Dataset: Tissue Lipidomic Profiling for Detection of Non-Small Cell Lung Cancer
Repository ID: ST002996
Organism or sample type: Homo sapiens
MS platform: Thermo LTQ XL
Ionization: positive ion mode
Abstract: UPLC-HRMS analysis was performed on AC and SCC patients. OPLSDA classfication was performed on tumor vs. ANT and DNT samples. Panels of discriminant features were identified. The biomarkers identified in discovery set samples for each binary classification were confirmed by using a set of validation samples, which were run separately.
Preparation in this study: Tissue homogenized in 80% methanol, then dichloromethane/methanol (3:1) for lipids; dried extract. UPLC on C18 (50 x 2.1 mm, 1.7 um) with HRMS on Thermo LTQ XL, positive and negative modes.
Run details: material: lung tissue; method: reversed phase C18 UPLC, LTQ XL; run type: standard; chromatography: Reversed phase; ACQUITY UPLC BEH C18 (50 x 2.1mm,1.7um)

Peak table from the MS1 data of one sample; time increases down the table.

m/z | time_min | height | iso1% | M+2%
133.101 | 17.22 | 2.3e5 | - | -
738.549 | 17.22 | 2.1e5 | - | -
202.068 | 17.22 | 2.1e5 | - | -
155.070 | 17.22 | 1.9e5 | - | -
414.369 | 17.22 | 1.8e5 | - | -
294.242 | 17.24 | 2.3e5 | - | -
276.196 | 17.24 | 2.1e5 | - | -
170.154 | 17.26 | 2.2e5 | - | -
410.347 | 17.26 | 1.8e5 | - | -
739.626 | 17.28 | 2.6e5 | - | -
116.071 | 17.28 | 2.5e5 | - | -
278.269 | 17.28 | 2.0e5 | - | -
367.376 | 17.28 | 1.9e5 | - | -
990.940 | 17.30 | 3.1e5 | 67 | -
522.203 | 17.30 | 2.8e5 | - | -
666.463 | 17.30 | 2.5e5 | - | -
698.254 | 17.30 | 2.4e5 | - | -
237.185 | 17.30 | 2.3e5 | - | -
123.129 | 17.30 | 2.2e5 | - | -
167.013 | 17.30 | 2.2e5 | - | -
485.289 | 17.30 | 2.1e5 | - | -
309.205 | 17.30 | 1.9e5 | - | -
166.123 | 17.30 | 1.8e5 | - | -
176.107 | 17.32 | 2.7e5 | - | -
241.216 | 17.32 | 2.6e5 | - | -
223.148 | 17.32 | 2.4e5 | - | -
235.206 | 17.32 | 2.2e5 | - | -
794.561 | 17.34 | 2.8e5 | - | -
166.097 | 17.34 | 2.2e5 | - | -
457.277 | 17.34 | 2.0e5 | - | -
122.129 | 17.36 | 2.1e5 | - | -
197.117 | 17.36 | 2.0e5 | - | -
287.269 | 17.36 | 2.0e5 | - | -
378.321 | 17.36 | 1.9e5 | - | -
220.170 | 17.37 | 2.4e5 | - | -
308.243 | 17.37 | 2.4e5 | - | -
978.940 | 17.37 | 2.3e5 | - | -
111.056 | 17.37 | 2.3e5 | - | -
183.138 | 17.37 | 1.7e5 | - | -
160.097 | 17.39 | 2.6e5 | - | -
